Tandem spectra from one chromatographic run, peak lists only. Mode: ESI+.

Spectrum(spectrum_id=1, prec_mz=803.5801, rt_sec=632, data=[(184.073, 11), (203.050, 3), (599.503, 5), (659.594, 7), (660.610, 5), (680.649, 9), (681.660, 3), (800.005, 6), (800.501, 5), (803.580, 100)])

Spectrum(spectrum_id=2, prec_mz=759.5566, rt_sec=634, data=[(184.072, 100), (185.075, 8), (313.270, 34), (314.276, 13), (337.271, 11), (338.274, 16), (576.510, 11), (577.507, 9), (756.489, 14), (759.554, 71)])

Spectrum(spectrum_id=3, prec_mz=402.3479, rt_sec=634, data=[(109.062, 7), (136.050, 27), (137.058, 100), (138.064, 40), (150.065, 17), (163.074, 15), (177.090, 71), (178.093, 7), (191.105, 6), (402.347, 31)])

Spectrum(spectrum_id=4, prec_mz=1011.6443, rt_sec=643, data=[(133.086, 9), (177.108, 7), (255.229, 56), (256.235, 14), (283.262, 44), (284.266, 8), (925.097, 5), (1011.639, 100)])

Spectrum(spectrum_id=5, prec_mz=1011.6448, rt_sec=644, data=[(89.061, 3), (133.087, 9), (255.230, 34), (256.233, 10), (283.259, 39), (284.260, 5), (923.589, 7), (924.081, 7), (924.588, 6), (1011.638, 100)])

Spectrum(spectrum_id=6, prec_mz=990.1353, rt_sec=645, data=[(89.060, 5), (133.084, 9), (177.109, 4), (255.231, 35), (256.230, 3), (283.260, 40), (284.264, 7), (902.077, 2), (987.613, 3), (990.129, 100)])

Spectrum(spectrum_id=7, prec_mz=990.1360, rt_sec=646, data=[(133.084, 4), (255.230, 25), (256.235, 4), (283.262, 32), (284.265, 4), (902.081, 3), (902.570, 4), (987.140, 2), (987.656, 2), (990.130, 100)])

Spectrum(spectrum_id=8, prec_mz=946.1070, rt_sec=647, data=[(89.060, 4), (133.085, 6), (177.108, 3), (255.230, 31), (256.234, 5), (283.263, 33), (284.267, 4), (365.101, 2), (944.109, 2), (946.104, 100)])

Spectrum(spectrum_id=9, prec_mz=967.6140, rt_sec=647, data=[(133.083, 5), (177.110, 3), (255.230, 32), (256.232, 5), (283.262, 29), (284.264, 5), (801.547, 22), (802.551, 12), (880.062, 4), (967.614, 100)])

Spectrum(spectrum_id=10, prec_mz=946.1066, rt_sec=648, data=[(89.060, 2), (133.085, 5), (177.112, 2), (255.230, 27), (256.236, 3), (283.261, 23), (284.264, 5), (943.615, 2), (944.126, 2), (946.104, 100)])

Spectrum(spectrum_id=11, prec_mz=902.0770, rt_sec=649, data=[(89.061, 2), (133.085, 3), (177.110, 2), (255.230, 34), (256.236, 5), (283.262, 28), (284.264, 6), (326.062, 3), (599.501, 3), (902.076, 100)])

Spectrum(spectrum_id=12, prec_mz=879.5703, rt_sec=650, data=[(133.085, 4), (188.090, 3), (255.230, 30), (283.260, 33), (284.265, 8), (575.501, 49), (576.506, 17), (577.511, 8), (795.533, 3), (879.562, 100)])

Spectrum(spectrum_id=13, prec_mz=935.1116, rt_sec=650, data=[(89.060, 8), (133.085, 16), (255.230, 100), (256.232, 16), (283.262, 100), (284.263, 18), (437.236, 9), (857.547, 12), (858.046, 10), (931.583, 9)])

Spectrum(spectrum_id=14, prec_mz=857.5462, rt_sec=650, data=[(133.085, 6), (177.112, 3), (221.135, 2), (255.230, 38), (256.232, 7), (283.261, 40), (284.265, 10), (331.171, 4), (855.584, 2), (857.548, 100)])

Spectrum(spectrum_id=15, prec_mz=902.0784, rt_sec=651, data=[(89.061, 3), (133.085, 4), (255.230, 22), (256.233, 5), (283.261, 24), (284.264, 5), (326.060, 2), (599.499, 2), (900.560, 1), (902.077, 100)])

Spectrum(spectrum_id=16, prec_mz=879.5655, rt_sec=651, data=[(133.085, 3), (220.032, 2), (255.230, 25), (256.234, 5), (283.262, 27), (284.265, 7), (575.503, 30), (576.504, 11), (577.506, 3), (879.563, 100)])

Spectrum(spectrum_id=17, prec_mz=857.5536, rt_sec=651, data=[(133.084, 3), (177.110, 2), (255.230, 29), (256.233, 6), (283.262, 38), (284.265, 6), (857.547, 100)])

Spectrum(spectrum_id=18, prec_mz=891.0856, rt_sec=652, data=[(89.060, 6), (133.085, 9), (177.109, 5), (255.230, 85), (256.234, 14), (283.261, 100), (284.266, 20), (563.377, 5), (887.545, 6), (888.551, 5)])

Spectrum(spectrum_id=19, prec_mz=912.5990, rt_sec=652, data=[(133.084, 12), (255.230, 96), (256.233, 20), (283.261, 100), (284.265, 22), (835.529, 7), (880.059, 9), (909.568, 6), (910.078, 7), (910.569, 6)])

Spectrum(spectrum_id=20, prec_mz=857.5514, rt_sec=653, data=[(133.086, 3), (255.230, 25), (256.234, 4), (257.237, 1), (283.262, 25), (284.266, 6), (857.548, 100)])

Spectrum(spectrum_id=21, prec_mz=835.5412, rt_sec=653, data=[(133.084, 4), (243.124, 2), (255.229, 31), (256.234, 5), (283.260, 28), (284.266, 6), (833.542, 2), (833.597, 1), (833.846, 1), (835.536, 100)])

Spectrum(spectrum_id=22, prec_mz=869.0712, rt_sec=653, data=[(89.060, 5), (133.085, 9), (255.231, 84), (256.234, 21), (257.239, 5), (283.262, 100), (284.266, 17), (603.405, 5), (866.040, 8), (866.543, 7)])

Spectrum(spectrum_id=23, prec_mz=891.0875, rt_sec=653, data=[(133.084, 10), (255.229, 97), (256.231, 19), (283.261, 100), (284.265, 19), (481.264, 8), (505.333, 8), (621.409, 8), (888.053, 8), (888.548, 12)])

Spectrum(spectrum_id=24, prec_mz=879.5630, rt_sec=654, data=[(133.084, 2), (188.089, 1), (255.231, 15), (256.232, 4), (283.262, 17), (284.267, 4), (575.501, 17), (576.506, 7), (577.509, 1), (879.563, 100)])

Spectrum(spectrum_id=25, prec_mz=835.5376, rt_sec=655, data=[(89.059, 1), (133.085, 3), (255.230, 22), (256.234, 3), (283.262, 24), (284.264, 5), (833.547, 1), (835.536, 100)])

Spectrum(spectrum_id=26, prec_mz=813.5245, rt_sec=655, data=[(89.060, 2), (133.085, 2), (184.074, 2), (255.230, 26), (256.234, 5), (283.262, 25), (284.268, 4), (299.059, 3), (355.069, 4), (813.523, 100)])

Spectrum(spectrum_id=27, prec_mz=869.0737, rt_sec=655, data=[(133.085, 11), (255.230, 89), (256.234, 16), (283.262, 100), (284.264, 24), (365.100, 7), (437.237, 7), (533.418, 8), (865.548, 12), (866.032, 6)])

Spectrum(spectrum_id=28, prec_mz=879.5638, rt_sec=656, data=[(133.085, 3), (188.091, 2), (255.230, 13), (256.235, 2), (283.260, 12), (284.264, 3), (575.502, 18), (576.506, 8), (794.526, 2), (879.562, 100)])

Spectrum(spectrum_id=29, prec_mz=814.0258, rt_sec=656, data=[(133.086, 2), (239.093, 3), (255.230, 22), (256.233, 3), (283.262, 25), (284.265, 4), (299.059, 3), (355.069, 5), (356.065, 2), (814.024, 100)])

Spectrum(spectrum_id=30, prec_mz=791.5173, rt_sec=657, data=[(133.087, 3), (184.071, 9), (255.231, 17), (256.234, 4), (283.262, 18), (284.263, 5), (788.610, 2), (789.497, 2), (789.582, 3), (791.511, 100)])

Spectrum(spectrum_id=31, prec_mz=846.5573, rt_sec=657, data=[(255.230, 79), (256.234, 13), (283.261, 100), (284.264, 18), (355.071, 14), (814.016, 8), (843.521, 12), (844.022, 7), (844.520, 7), (844.563, 6)])

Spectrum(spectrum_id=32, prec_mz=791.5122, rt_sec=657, data=[(89.059, 2), (133.085, 3), (184.071, 14), (255.231, 19), (256.237, 5), (283.261, 15), (284.266, 5), (789.494, 2), (789.572, 3), (791.509, 100)])

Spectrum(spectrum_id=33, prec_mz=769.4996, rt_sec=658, data=[(89.059, 3), (195.098, 2), (255.230, 21), (256.235, 5), (283.261, 24), (284.264, 5), (365.107, 2), (766.518, 2), (767.499, 2), (769.496, 100)])

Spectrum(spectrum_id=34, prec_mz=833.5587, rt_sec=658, data=[(89.060, 11), (133.081, 10), (255.230, 100), (256.234, 18), (283.262, 92), (284.265, 19), (311.292, 6), (349.182, 6), (481.264, 10), (747.480, 6)])

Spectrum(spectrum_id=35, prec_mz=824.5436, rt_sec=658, data=[(255.231, 64), (256.235, 15), (283.261, 100), (284.264, 21), (657.508, 11), (659.524, 21), (792.007, 8), (792.512, 8), (821.532, 9), (822.020, 8)])

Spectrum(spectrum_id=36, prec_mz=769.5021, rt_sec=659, data=[(133.086, 1), (255.229, 12), (256.237, 4), (262.248, 1), (283.262, 16), (284.264, 3), (311.294, 1), (767.498, 1), (769.498, 100)])

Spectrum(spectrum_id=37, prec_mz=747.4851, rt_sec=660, data=[(148.996, 4), (255.230, 14), (256.235, 4), (283.262, 16), (284.266, 2), (603.533, 3), (625.520, 2), (745.514, 2), (745.616, 2), (747.483, 100)])

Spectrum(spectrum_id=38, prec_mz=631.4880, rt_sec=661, data=[(135.116, 1), (293.205, 3), (313.272, 1), (319.220, 2), (337.274, 1), (339.291, 6), (377.268, 1), (617.507, 2), (629.467, 2), (631.490, 100)])

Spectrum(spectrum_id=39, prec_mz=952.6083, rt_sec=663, data=[(269.246, 12), (270.250, 2), (283.261, 10), (284.261, 2), (297.277, 3), (307.256, 3), (949.606, 6), (950.105, 8), (950.609, 8), (952.608, 100)])

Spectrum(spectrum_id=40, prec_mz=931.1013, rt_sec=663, data=[(133.086, 3), (255.231, 3), (269.246, 9), (270.249, 3), (283.261, 15), (927.591, 9), (928.096, 4), (928.598, 11), (929.096, 9), (931.099, 100)])

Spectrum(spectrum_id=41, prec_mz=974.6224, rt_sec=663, data=[(255.231, 3), (269.245, 12), (283.260, 17), (284.266, 4), (886.561, 6), (887.068, 9), (887.572, 5), (971.623, 4), (972.637, 5), (974.621, 100)])

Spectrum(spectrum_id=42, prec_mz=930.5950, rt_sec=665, data=[(255.229, 2), (269.246, 13), (270.247, 3), (283.262, 13), (284.268, 3), (297.278, 3), (927.585, 3), (928.099, 4), (928.600, 8), (930.597, 100)])

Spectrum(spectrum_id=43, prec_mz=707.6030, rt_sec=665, data=[(283.264, 4), (365.104, 7), (703.959, 3), (704.468, 24), (704.970, 20), (705.469, 13), (705.588, 13), (705.974, 5), (707.606, 100)])

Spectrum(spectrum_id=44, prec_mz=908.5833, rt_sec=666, data=[(269.246, 10), (270.246, 3), (283.262, 12), (284.265, 3), (297.276, 2), (905.581, 3), (906.084, 3), (906.581, 4), (907.079, 2), (908.583, 100)])

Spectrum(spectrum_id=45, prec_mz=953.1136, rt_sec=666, data=[(269.248, 9), (270.247, 3), (283.261, 15), (284.264, 3), (865.058, 5), (865.560, 5), (950.114, 4), (950.621, 5), (951.607, 3), (953.111, 100)])

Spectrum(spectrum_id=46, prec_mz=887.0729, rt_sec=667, data=[(133.085, 2), (255.228, 3), (269.246, 13), (283.263, 12), (284.265, 3), (883.560, 4), (884.067, 5), (884.570, 5), (885.077, 4), (887.073, 100)])

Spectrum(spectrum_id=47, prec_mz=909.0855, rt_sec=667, data=[(255.227, 2), (269.246, 9), (270.251, 3), (283.261, 12), (284.267, 3), (905.577, 2), (906.087, 3), (906.583, 4), (907.086, 3), (909.084, 100)])

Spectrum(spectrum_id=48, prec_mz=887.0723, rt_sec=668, data=[(255.231, 3), (269.245, 11), (270.251, 2), (283.261, 12), (284.265, 2), (883.566, 3), (884.064, 3), (884.572, 4), (885.081, 2), (887.071, 100)])

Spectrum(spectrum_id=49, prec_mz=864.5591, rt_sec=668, data=[(133.084, 2), (255.230, 4), (269.247, 8), (283.263, 11), (284.267, 3), (297.278, 3), (861.550, 5), (862.050, 5), (862.552, 4), (864.556, 100)])

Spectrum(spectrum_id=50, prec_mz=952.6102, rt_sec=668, data=[(269.247, 10), (283.261, 24), (284.265, 5), (864.556, 13), (865.058, 17), (865.556, 13), (866.067, 4), (871.568, 3), (909.091, 3), (952.608, 100)])

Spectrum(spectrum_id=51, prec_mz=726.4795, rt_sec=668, data=[(148.996, 13), (255.230, 9), (283.262, 16), (577.522, 6), (599.499, 11), (601.523, 9), (603.531, 34), (604.532, 9), (685.429, 9), (726.479, 100)])

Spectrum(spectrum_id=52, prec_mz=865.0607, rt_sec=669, data=[(133.084, 3), (255.230, 2), (269.246, 10), (270.248, 2), (283.262, 12), (861.551, 2), (862.055, 3), (862.556, 4), (863.064, 3), (865.058, 100)])

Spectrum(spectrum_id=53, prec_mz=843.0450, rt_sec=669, data=[(177.111, 2), (255.228, 2), (269.246, 10), (283.262, 14), (839.187, 3), (839.541, 5), (840.040, 4), (840.549, 4), (841.047, 4), (843.046, 100)])

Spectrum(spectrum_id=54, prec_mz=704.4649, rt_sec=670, data=[(283.260, 27), (365.105, 8), (366.106, 4), (577.519, 11), (578.533, 6), (637.476, 11), (704.465, 100)])

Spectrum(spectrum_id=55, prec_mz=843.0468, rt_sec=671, data=[(269.245, 11), (270.249, 3), (283.262, 13), (284.265, 3), (839.190, 3), (839.538, 4), (840.046, 2), (840.546, 4), (841.045, 3), (843.047, 100)])

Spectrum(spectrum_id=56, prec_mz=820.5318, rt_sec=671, data=[(269.248, 7), (283.261, 12), (284.263, 5), (764.818, 3), (765.136, 3), (817.524, 6), (818.031, 5), (818.526, 3), (819.014, 3), (820.530, 100)])

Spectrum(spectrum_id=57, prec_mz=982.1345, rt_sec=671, data=[(89.060, 1), (133.085, 2), (283.262, 21), (284.265, 5), (894.083, 3), (894.574, 1), (979.635, 3), (980.115, 3), (980.612, 2), (982.133, 100)])

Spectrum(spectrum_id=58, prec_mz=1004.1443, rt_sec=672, data=[(133.085, 4), (283.261, 23), (284.265, 5), (916.091, 2), (916.594, 2), (917.095, 2), (923.591, 2), (1001.635, 4), (1002.122, 3), (1004.145, 100)])

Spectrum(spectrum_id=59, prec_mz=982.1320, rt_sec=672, data=[(133.086, 1), (283.261, 24), (284.266, 4), (311.293, 2), (894.073, 2), (894.577, 2), (979.620, 3), (980.131, 3), (980.622, 3), (982.129, 100)])

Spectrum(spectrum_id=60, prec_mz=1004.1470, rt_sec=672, data=[(89.060, 2), (133.085, 3), (283.261, 20), (284.266, 6), (916.090, 3), (916.596, 3), (1001.621, 3), (1002.127, 4), (1002.632, 2), (1004.144, 100)])

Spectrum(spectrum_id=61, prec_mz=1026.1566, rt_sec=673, data=[(133.085, 2), (283.261, 24), (284.264, 5), (938.105, 3), (938.608, 3), (939.112, 2), (1023.651, 2), (1024.145, 3), (1024.643, 2), (1026.158, 100)])

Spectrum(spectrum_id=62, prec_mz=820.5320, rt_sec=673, data=[(255.233, 3), (269.245, 7), (283.262, 14), (764.812, 3), (765.142, 5), (765.483, 3), (765.817, 3), (818.023, 3), (818.531, 3), (820.530, 100)])

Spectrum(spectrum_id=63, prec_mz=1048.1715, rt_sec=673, data=[(133.084, 3), (283.262, 27), (284.264, 6), (960.121, 4), (960.618, 3), (1045.191, 1), (1045.667, 2), (1046.170, 2), (1046.659, 2), (1048.170, 100)])

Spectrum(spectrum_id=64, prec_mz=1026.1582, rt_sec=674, data=[(133.084, 3), (283.261, 26), (284.264, 5), (938.107, 3), (938.607, 2), (1023.176, 1), (1023.664, 1), (1024.141, 2), (1024.655, 1), (1026.157, 100)])

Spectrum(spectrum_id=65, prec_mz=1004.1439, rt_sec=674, data=[(133.085, 1), (283.262, 22), (284.265, 4), (916.095, 1), (916.593, 1), (1001.162, 1), (1001.658, 2), (1002.142, 2), (1002.625, 1), (1004.145, 100)])

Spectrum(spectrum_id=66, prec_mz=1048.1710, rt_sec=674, data=[(133.084, 2), (283.262, 23), (284.265, 5), (960.120, 3), (960.623, 3), (961.118, 1), (1045.187, 2), (1045.695, 2), (1046.162, 2), (1048.170, 100)])

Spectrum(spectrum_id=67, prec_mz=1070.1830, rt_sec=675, data=[(133.085, 2), (283.262, 24), (284.265, 5), (982.131, 5), (982.633, 4), (983.139, 2), (1067.199, 1), (1067.697, 2), (1068.679, 1), (1070.182, 100)])

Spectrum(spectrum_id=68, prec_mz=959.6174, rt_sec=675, data=[(133.084, 2), (255.234, 1), (283.261, 23), (284.266, 4), (872.068, 1), (957.127, 1), (957.614, 2), (958.111, 2), (959.617, 100)])

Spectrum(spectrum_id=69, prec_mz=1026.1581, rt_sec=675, data=[(133.085, 2), (255.232, 1), (283.262, 23), (284.266, 4), (938.102, 1), (938.613, 1), (1023.178, 1), (1023.671, 2), (1024.161, 1), (1026.158, 100)])

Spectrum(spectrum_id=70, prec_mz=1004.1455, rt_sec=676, data=[(133.085, 2), (283.262, 21), (284.265, 4), (311.294, 1), (1001.170, 1), (1001.656, 1), (1002.138, 1), (1002.630, 1), (1004.145, 100)])

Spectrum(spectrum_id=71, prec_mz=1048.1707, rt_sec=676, data=[(133.084, 1), (283.262, 19), (284.265, 4), (311.296, 1), (960.118, 3), (960.622, 2), (961.119, 1), (1045.690, 2), (1046.190, 1), (1048.171, 100)])

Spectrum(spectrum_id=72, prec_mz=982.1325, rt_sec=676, data=[(133.085, 2), (283.261, 20), (284.264, 5), (311.292, 1), (979.648, 2), (980.127, 1), (982.131, 100)])

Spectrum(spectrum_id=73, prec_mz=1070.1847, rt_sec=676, data=[(133.085, 2), (283.262, 21), (284.265, 4), (311.296, 1), (981.631, 2), (982.133, 5), (982.634, 5), (983.136, 2), (1067.699, 2), (1070.183, 100)])

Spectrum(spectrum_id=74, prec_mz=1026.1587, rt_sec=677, data=[(133.085, 2), (283.262, 20), (284.265, 4), (311.294, 1), (938.109, 1), (938.608, 1), (1023.175, 1), (1023.673, 2), (1024.175, 1), (1026.157, 100)])

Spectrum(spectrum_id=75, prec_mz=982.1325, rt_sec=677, data=[(133.085, 1), (283.262, 18), (284.265, 4), (311.293, 1), (979.153, 1), (979.644, 1), (980.130, 1), (982.132, 100)])

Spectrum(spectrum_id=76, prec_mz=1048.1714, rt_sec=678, data=[(133.085, 2), (283.262, 19), (284.265, 4), (311.293, 1), (960.121, 3), (960.619, 3), (961.122, 1), (1045.190, 1), (1045.691, 2), (1048.170, 100)])

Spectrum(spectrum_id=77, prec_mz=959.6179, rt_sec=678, data=[(133.085, 2), (283.262, 19), (284.265, 4), (957.137, 1), (957.633, 1), (958.114, 1), (959.617, 100)])

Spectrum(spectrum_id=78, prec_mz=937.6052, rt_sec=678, data=[(133.086, 2), (283.262, 23), (284.265, 5), (936.103, 1), (937.604, 100)])

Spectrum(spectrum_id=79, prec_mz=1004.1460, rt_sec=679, data=[(133.085, 1), (283.262, 19), (284.265, 3), (311.293, 1), (1001.666, 1), (1002.165, 1), (1004.145, 100)])

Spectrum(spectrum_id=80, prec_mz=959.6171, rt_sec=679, data=[(133.085, 2), (255.230, 1), (283.262, 19), (284.265, 4), (957.139, 1), (957.639, 1), (959.617, 100)])

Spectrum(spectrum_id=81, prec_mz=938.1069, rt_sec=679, data=[(133.085, 1), (255.231, 1), (283.262, 19), (284.265, 4), (935.618, 1), (938.106, 100)])

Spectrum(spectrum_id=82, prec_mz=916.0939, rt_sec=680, data=[(133.085, 2), (283.261, 21), (284.265, 4), (311.293, 1), (916.092, 100)])

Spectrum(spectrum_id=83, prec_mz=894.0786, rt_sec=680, data=[(133.085, 1), (283.262, 24), (284.264, 5), (891.563, 1), (894.079, 100)])

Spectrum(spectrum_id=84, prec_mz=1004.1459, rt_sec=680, data=[(133.085, 1), (255.232, 1), (283.262, 17), (284.265, 3), (311.294, 1), (916.595, 1), (1001.164, 1), (1001.664, 1), (1002.155, 1), (1004.145, 100)])

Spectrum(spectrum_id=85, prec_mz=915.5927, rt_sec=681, data=[(133.085, 1), (177.111, 1), (255.231, 1), (283.262, 21), (284.265, 5), (311.293, 1), (915.591, 100)])

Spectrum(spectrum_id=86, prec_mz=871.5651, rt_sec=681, data=[(133.085, 2), (283.262, 24), (284.264, 6), (871.565, 100)])

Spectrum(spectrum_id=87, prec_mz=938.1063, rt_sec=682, data=[(133.085, 1), (255.231, 1), (283.262, 16), (284.265, 3), (311.294, 1), (935.626, 1), (938.106, 100)])

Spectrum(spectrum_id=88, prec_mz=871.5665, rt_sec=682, data=[(133.086, 2), (283.262, 24), (284.265, 5), (311.292, 1), (871.565, 100)])

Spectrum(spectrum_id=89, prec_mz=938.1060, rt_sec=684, data=[(133.085, 1), (255.231, 1), (283.262, 14), (284.266, 3), (311.293, 1), (938.106, 100)])

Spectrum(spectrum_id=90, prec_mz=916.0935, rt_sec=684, data=[(133.085, 1), (177.111, 1), (255.230, 1), (283.262, 14), (284.265, 3), (311.293, 1), (916.093, 100)])

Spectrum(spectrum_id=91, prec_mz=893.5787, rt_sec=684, data=[(133.084, 1), (255.230, 1), (283.262, 16), (284.265, 3), (311.294, 1), (893.578, 100)])

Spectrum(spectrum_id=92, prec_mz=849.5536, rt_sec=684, data=[(133.084, 1), (283.262, 21), (284.266, 4), (849.552, 100)])

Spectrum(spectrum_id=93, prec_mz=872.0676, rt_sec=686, data=[(133.085, 1), (255.232, 1), (283.262, 15), (284.265, 3), (311.295, 1), (872.067, 100)])

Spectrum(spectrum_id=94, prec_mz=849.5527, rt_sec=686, data=[(133.086, 1), (255.231, 1), (283.262, 17), (284.265, 3), (311.293, 1), (849.552, 100)])

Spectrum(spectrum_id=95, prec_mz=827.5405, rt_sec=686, data=[(255.230, 1), (283.262, 17), (284.264, 3), (285.267, 1), (311.295, 1), (827.540, 100)])

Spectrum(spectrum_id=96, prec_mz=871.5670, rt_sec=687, data=[(133.085, 1), (255.231, 1), (283.262, 13), (284.265, 3), (311.294, 1), (871.566, 100)])

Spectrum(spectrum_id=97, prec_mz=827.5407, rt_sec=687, data=[(133.086, 1), (283.262, 15), (284.265, 3), (311.293, 1), (827.540, 100)])

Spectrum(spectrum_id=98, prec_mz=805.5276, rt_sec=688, data=[(133.084, 1), (283.262, 16), (284.265, 2), (311.297, 1), (805.527, 100)])

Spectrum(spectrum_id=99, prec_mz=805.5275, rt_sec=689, data=[(133.086, 1), (255.231, 1), (283.262, 15), (284.265, 3), (311.292, 1), (805.527, 100)])

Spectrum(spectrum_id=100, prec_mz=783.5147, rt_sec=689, data=[(133.085, 1), (184.073, 1), (255.230, 1), (283.262, 12), (284.264, 3), (311.298, 1), (783.514, 100)])

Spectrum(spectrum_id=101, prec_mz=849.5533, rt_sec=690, data=[(133.085, 1), (255.231, 1), (283.261, 10), (284.265, 2), (311.294, 1), (849.554, 100)])

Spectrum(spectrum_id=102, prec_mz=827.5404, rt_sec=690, data=[(133.085, 1), (283.262, 9), (284.265, 2), (827.540, 100)])

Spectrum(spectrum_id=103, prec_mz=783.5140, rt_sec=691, data=[(133.085, 1), (255.231, 1), (283.262, 9), (284.265, 2), (311.295, 1), (783.513, 100)])

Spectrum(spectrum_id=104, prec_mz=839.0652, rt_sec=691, data=[(255.230, 7), (283.262, 100), (284.265, 19), (311.292, 5), (805.531, 5), (806.028, 6), (836.032, 6)])

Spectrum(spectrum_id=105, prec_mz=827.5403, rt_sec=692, data=[(283.262, 9), (284.266, 2), (827.540, 100)])

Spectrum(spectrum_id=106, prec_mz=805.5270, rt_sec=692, data=[(283.262, 8), (284.265, 2), (805.527, 100)])

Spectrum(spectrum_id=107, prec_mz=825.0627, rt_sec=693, data=[(133.085, 4), (255.231, 7), (283.262, 100), (284.266, 24), (311.291, 6), (437.234, 4), (821.558, 5)])

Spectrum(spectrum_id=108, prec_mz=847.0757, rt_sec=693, data=[(133.084, 6), (283.262, 100), (284.264, 19), (311.294, 6), (481.258, 9), (525.288, 6), (761.501, 8), (762.001, 8), (806.032, 5), (843.567, 5)])

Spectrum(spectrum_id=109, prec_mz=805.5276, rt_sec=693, data=[(283.263, 8), (284.265, 2), (805.527, 100)])

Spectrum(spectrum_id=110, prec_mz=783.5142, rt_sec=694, data=[(133.086, 1), (283.262, 8), (284.264, 1), (311.292, 1), (783.514, 100)])

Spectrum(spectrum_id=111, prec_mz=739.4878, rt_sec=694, data=[(283.263, 8), (284.265, 1), (739.487, 100)])

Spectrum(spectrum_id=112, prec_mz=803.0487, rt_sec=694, data=[(239.235, 4), (255.231, 4), (283.262, 100), (284.265, 21), (311.293, 4), (455.331, 5), (799.538, 7)])

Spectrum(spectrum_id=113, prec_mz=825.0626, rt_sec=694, data=[(255.230, 6), (283.262, 100), (284.264, 21), (311.294, 6), (437.232, 5), (481.257, 5), (525.289, 6), (739.485, 5), (739.985, 6), (821.553, 5)])

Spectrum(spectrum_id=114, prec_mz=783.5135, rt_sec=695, data=[(255.230, 1), (283.262, 7), (284.266, 2), (783.513, 100)])

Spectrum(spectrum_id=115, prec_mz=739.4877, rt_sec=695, data=[(255.231, 1), (283.262, 6), (284.266, 2), (311.289, 1), (736.488, 1), (739.486, 100)])

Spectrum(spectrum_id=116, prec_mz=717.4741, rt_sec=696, data=[(255.229, 1), (283.260, 5), (284.267, 1), (311.289, 1), (715.459, 2), (715.548, 18), (717.475, 100)])

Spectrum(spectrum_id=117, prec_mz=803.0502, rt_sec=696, data=[(255.229, 5), (283.262, 100), (284.266, 19), (311.294, 7), (437.232, 5), (455.336, 5), (481.261, 7), (639.493, 5), (799.539, 8), (800.038, 7)])

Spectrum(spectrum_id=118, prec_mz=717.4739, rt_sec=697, data=[(283.263, 7), (715.460, 2), (715.548, 52), (717.474, 100)])

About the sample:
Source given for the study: food metagenome
MS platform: maXis
Study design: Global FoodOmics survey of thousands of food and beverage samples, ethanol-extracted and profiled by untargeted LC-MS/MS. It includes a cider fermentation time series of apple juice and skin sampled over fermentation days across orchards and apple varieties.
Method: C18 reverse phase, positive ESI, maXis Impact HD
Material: food
Extract: ethanol-water
Title: GFOP - Food - Plate1-26;28
Accession: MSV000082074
